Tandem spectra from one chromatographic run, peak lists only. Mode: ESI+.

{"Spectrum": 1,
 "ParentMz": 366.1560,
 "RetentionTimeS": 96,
 "mz_array": [110.0699,119.0447,130.0443,136.0725,137.0715,139.0621,152.0548,184.9954,185.0874,189.0593,198.0242,203.0986,204.0995,233.1232,235.0633,239.0137,249.0462,271.1268,282.0659,298.0469,298.9060,318.0805,321.2000,322.2091,322.2796,329.8833,339.2106,357.2243],
 "intensity_array": [0.067,0.068,0.061,0.584,0.102,0.070,0.108,0.065,0.063,0.066,0.075,1.000,0.179,0.107,0.066,0.065,0.061,0.063,0.063,0.069,0.065,0.062,0.247,0.077,0.065,0.062,0.520,0.135]}

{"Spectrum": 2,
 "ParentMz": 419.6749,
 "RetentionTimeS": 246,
 "mz_array": [112.1350,116.0671,259.9838,274.9824,289.0003,290.0068,290.0387,293.0008,300.0000,301.0007,307.0115,320.9908,321.9905,331.9851,333.9798,334.9810,335.9785,347.1393,349.9905,370.1411,372.8328,376.9673,377.1931,381.6525,385.8177,391.6710,395.9766,405.0751],
 "intensity_array": [0.098,0.111,0.094,0.146,0.763,0.181,0.103,0.185,0.122,0.107,0.179,0.268,0.173,0.160,1.000,0.198,0.098,0.152,0.087,0.212,0.095,0.098,0.100,0.111,0.149,0.155,0.093,0.088]}

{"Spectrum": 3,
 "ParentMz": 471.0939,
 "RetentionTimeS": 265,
 "mz_array": [51.0133,69.9321,116.0687,159.0938,167.0845,223.0788,226.1113,229.1512,230.1550,238.2025,243.8628,247.0393,248.0491,249.0431,250.1681,294.1281,296.1715,320.0624,325.2071,338.1722,348.1158,352.0496,377.0269,387.1159,391.9091,409.1733,410.8146,427.2195],
 "intensity_array": [0.150,0.154,0.147,0.150,0.141,0.490,0.202,0.159,0.141,0.143,0.141,1.000,0.390,0.168,0.141,0.141,0.152,0.163,0.150,0.170,0.152,0.161,0.152,0.154,0.170,0.150,0.215,0.166]}

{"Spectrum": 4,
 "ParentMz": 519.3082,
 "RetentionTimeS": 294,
 "mz_array": [181.7846,244.1655,250.0549,258.1424,259.1416,260.1567,261.1604,262.1620,479.2230],
 "intensity_array": [0.020,0.033,0.030,0.156,0.038,1.000,0.178,0.028,0.020]}

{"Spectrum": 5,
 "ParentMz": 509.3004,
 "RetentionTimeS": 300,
 "mz_array": [194.1195,195.1378,204.1134,209.1167,210.8778,213.1176,238.0460,239.1459,244.1642,245.1633,251.0887,260.8600,262.1603,265.8633,266.1436,267.1461,270.8943,284.1544,299.1314,339.2148,344.3481,347.9117,360.8632,388.8831,389.0516,405.1071,461.1523,475.7936],
 "intensity_array": [0.051,0.040,0.041,0.047,0.044,0.040,0.044,0.046,0.057,0.054,0.043,0.042,0.043,0.051,1.000,0.139,0.048,0.208,0.048,0.053,0.048,0.042,0.048,0.052,0.041,0.040,0.055,0.042]}

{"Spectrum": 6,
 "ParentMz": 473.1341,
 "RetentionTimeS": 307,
 "mz_array": [147.1055,196.1951,217.0839,259.0257,262.2658,272.8822,278.6921,282.1394,289.0078,290.3199,307.0036,322.6689,325.0816,363.2665,374.7941,377.2394,409.1637,409.6758,410.1668,410.3255,411.1629,421.9325,427.1732,430.8409,432.8291,473.1331],
 "intensity_array": [0.021,0.020,0.026,0.022,0.020,0.022,0.020,0.047,0.026,0.022,0.024,0.020,0.035,0.021,0.021,0.022,1.000,0.021,0.222,0.021,0.027,0.021,0.021,0.023,0.023,0.818]}

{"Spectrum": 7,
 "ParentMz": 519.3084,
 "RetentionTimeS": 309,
 "mz_array": [258.1780,259.1822,260.1571,261.1609,262.1627],
 "intensity_array": [0.104,0.024,1.000,0.213,0.027]}

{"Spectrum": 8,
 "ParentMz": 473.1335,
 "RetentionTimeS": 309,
 "mz_array": [134.0533,169.9195,201.0841,217.1044,228.0085,232.9759,260.1563,261.9019,280.1517,282.1361,283.1437,289.0147,302.8530,303.9478,321.9940,323.3732,325.2358,338.9108,348.1344,361.0986,393.8152,406.8465,409.1619,410.1586,410.2275,411.1627,412.8301,473.1328],
 "intensity_array": [0.118,0.084,0.080,0.091,0.087,0.106,0.080,0.083,0.081,0.251,0.081,0.093,0.083,0.093,0.081,0.089,0.096,0.083,0.081,0.084,0.085,0.089,1.000,0.237,0.100,0.102,0.100,0.632]}

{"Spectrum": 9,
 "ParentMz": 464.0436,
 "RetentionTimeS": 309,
 "mz_array": [148.0552,178.1185,195.8192,205.1235,209.0851,217.0353,251.8920,253.2386,268.7119,272.1398,283.1460,283.1862,284.0001,300.8349,315.0984,323.0907,333.0991,334.8475,352.8615,369.8584,386.0991,395.0971,403.1957,410.8240,411.8406,422.2104,426.8208,464.0439],
 "intensity_array": [0.060,0.063,0.060,0.165,0.059,0.075,0.060,0.061,0.069,0.060,0.063,0.060,0.059,0.057,0.059,0.067,0.064,0.070,0.071,0.062,0.062,0.083,0.060,0.062,0.060,0.062,0.074,1.000]}

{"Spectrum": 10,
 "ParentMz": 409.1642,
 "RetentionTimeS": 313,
 "mz_array": [102.0497,132.9937,201.0813,214.9145,241.1062,247.0789,251.8965,264.8944,285.8601,292.8887,292.9183,316.8366,319.3867,320.8849,321.2019,322.2059,325.0457,330.8449,332.8552,334.8521,339.2122,340.2072,345.2234,352.8633,357.2189,361.0446,370.8687,409.1642],
 "intensity_array": [0.231,0.148,0.346,0.166,0.159,0.150,0.155,0.150,0.155,0.270,0.157,0.296,0.152,0.159,0.360,0.236,0.169,0.189,0.215,0.330,1.000,0.196,0.157,0.203,0.429,0.148,0.224,0.607]}

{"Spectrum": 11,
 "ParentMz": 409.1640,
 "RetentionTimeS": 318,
 "mz_array": [150.1146,184.9359,202.9216,215.9190,216.0915,224.9224,227.0814,266.0579,287.3249,290.8885,291.9931,292.8929,302.8703,303.1889,316.8476,319.0668,321.1975,323.8598,332.8526,333.3496,334.8459,339.2116,340.2109,341.2185,352.8566,357.2211,370.8708,409.1613],
 "intensity_array": [0.130,0.108,0.105,0.108,0.105,0.108,0.107,0.110,0.108,0.108,0.159,0.142,0.127,0.110,0.184,0.107,0.382,0.130,0.176,0.120,0.167,0.526,0.139,0.108,0.208,0.132,0.223,1.000]}

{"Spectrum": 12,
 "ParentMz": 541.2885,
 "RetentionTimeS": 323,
 "mz_array": [110.0678,208.1141,226.1202,231.0007,238.0675,258.1790,259.1873,260.1545,270.1765,271.1812,274.1737,280.1627,280.8113,282.1369,283.1418,286.1714,287.1752,351.8481,357.8580,370.8728,376.4556,395.4776,403.0400,409.1702,442.0143,446.0841,451.9934,479.1098],
 "intensity_array": [0.075,0.070,0.057,0.058,0.067,0.121,0.076,0.092,1.000,0.365,0.123,0.243,0.061,0.447,0.160,0.615,0.126,0.064,0.061,0.083,0.081,0.119,0.063,0.138,0.060,0.062,0.063,0.057]}

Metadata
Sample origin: Pseudomonas aeruginosa
MS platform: maXis
Run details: method: maXis; extract: crude extract; strain: clinical isolate
Data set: Pseudomonas aeruginosa clinic isolates crude extraction Dataset
